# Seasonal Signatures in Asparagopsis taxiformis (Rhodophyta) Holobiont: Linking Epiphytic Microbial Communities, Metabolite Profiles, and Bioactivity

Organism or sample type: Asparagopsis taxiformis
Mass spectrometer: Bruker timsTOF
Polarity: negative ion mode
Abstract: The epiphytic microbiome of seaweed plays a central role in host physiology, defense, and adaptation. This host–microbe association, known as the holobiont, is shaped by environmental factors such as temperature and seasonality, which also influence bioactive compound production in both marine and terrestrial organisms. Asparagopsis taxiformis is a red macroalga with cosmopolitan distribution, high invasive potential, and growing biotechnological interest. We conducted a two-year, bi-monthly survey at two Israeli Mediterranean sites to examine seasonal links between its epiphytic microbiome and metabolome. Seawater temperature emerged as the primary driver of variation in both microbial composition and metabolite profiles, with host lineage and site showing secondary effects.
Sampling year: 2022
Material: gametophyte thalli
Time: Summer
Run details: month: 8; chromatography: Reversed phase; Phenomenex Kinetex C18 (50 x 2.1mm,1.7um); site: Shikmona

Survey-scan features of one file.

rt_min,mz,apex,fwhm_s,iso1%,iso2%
0.37,143.916,2.1e3,16,-,-
0.54,208.788,2.5e3,15,-,-
0.58,471.031,2.7e3,7,-,-
0.61,503.025,2.6e3,7,-,-
0.61,517.004,2.4e3,8,-,-
0.64,284.995,2.5e3,7,-,-
0.64,302.989,2.0e3,8,-,-
0.67,134.895,2.1e3,12,-,-
0.67,202.836,1.4e3,6,-,-
0.69,180.842,1.7e3,10,-,-
0.71,168.947,2.2e3,16,-,-
0.71,178.844,1.7e3,5,-,-
0.74,170.943,2.1e3,15,-,-
0.88,114.934,1.1e3,20,-,-
1.48,148.962,2.4e3,56,-,-
1.50,256.891,2.2e3,66,-,-
1.53,280.905,1.4e3,27,-,-
1.88,198.954,1.3e3,11,-,-
1.88,116.951,1.3e3,8,-,-
1.91,255.233,1.8e3,125,-,-
1.98,346.878,1.4e3,7,-,-
2.05,100.973,1.6e3,88,-,-
2.15,280.905,1.6e3,64,-,-
2.17,143.916,2.1e3,42,-,-
2.25,234.976,1.3e3,16,-,-
2.41,322.863,1.4e3,50,-,-
2.42,256.891,1.6e3,15,-,-
2.54,346.877,1.2e3,8,-,-
2.58,116.951,1.6e3,6,-,-
2.60,140.965,1.1e3,7,-,-
2.67,143.916,1.7e3,31,-,-
2.73,388.835,1.5e3,45,-,-
2.79,198.954,1.3e3,15,-,-
2.87,246.930,1.9e3,89,-,-
2.92,264.926,1.4e3,42,-,-
2.92,322.863,1.3e3,29,-,-
3.01,143.916,1.5e3,9,-,-
3.06,346.847,1.4e3,11,-,-
3.16,202.028,1.2e3,25,-,-
3.40,198.954,1.4e3,19,-,-
3.44,322.864,1.5e3,5,-,-
3.45,255.233,1.5e3,99,-,-
3.49,140.978,1.2e3,9,-,-
3.61,388.834,1.3e3,19,-,-
3.71,195.906,1.7e3,159,-,-
3.76,346.847,1.5e3,44,-,-
3.76,198.954,1.1e3,12,-,-
3.81,322.864,1.5e3,7,-,-
3.83,235.905,1.4e3,42,-,-
3.88,428.828,1.1e3,8,-,-
3.92,255.233,1.5e3,99,-,-
3.97,134.924,1.8e3,183,-,-
3.99,306.898,2.2e3,193,-,-
4.04,291.896,1.1e3,6,-,-
4.06,116.951,1.3e3,12,-,-
4.14,308.884,1.3e3,12,-,-
4.16,156.943,2.6e3,294,-,-
4.19,140.966,1.1e3,7,-,-
4.26,143.916,2.1e3,118,-,-
4.26,416.843,1.2e3,8,-,-
4.26,361.867,1.1e3,13,-,-
4.28,176.895,1.4e3,33,-,-
4.35,262.908,1.8e3,122,-,-
4.35,235.905,1.4e3,21,-,-
4.40,246.930,2.0e3,193,-,-
4.42,144.965,1.2e3,10,-,-
4.45,253.093,1.4e3,14,-,-
4.52,344.879,1.4e3,19,-,-
4.52,264.926,1.3e3,26,-,-
4.59,346.849,1.4e3,9,-,-
4.59,270.943,1.4e3,28,-,-
4.60,116.951,1.3e3,39,-,-
4.66,506.833,1.3e3,13,-,-
4.69,144.965,1.4e3,7,-,-
4.76,204.971,1.4e3,64,-,-
4.78,311.893,1.5e3,8,-,-
4.79,414.684,2.7e3,12,-,-
4.79,416.682,2.1e3,6,-,-
4.79,412.685,1.6e3,9,-,-
4.85,253.093,1.8e3,40,-,-
4.92,344.878,1.1e3,12,-,-
4.98,172.843,1.2e3,6,-,-
5.00,166.957,1.3e3,23,-,-
5.01,144.965,1.8e3,25,-,-
5.05,329.234,2.3e3,21,-,-
5.09,176.895,1.1e3,15,-,-
5.11,291.896,1.6e3,59,-,-
5.12,301.052,2.6e3,28,-,-
5.16,299.045,2.7e3,23,-,-
5.19,241.075,2.5e3,25,-,-
5.25,288.127,2.0e3,4,-,-
5.27,407.016,1.4e3,16,-,-
5.36,446.646,2.6e3,5,-,-
5.38,450.642,2.7e3,7,-,-
5.38,339.004,1.4e3,17,-,-
5.42,144.965,1.7e3,16,-,-
5.42,118.927,1.4e3,26,-,-
5.46,375.179,1.7e3,5,-,-
5.48,393.101,2.0e3,5,-,-
5.48,421.122,1.8e3,6,-,-
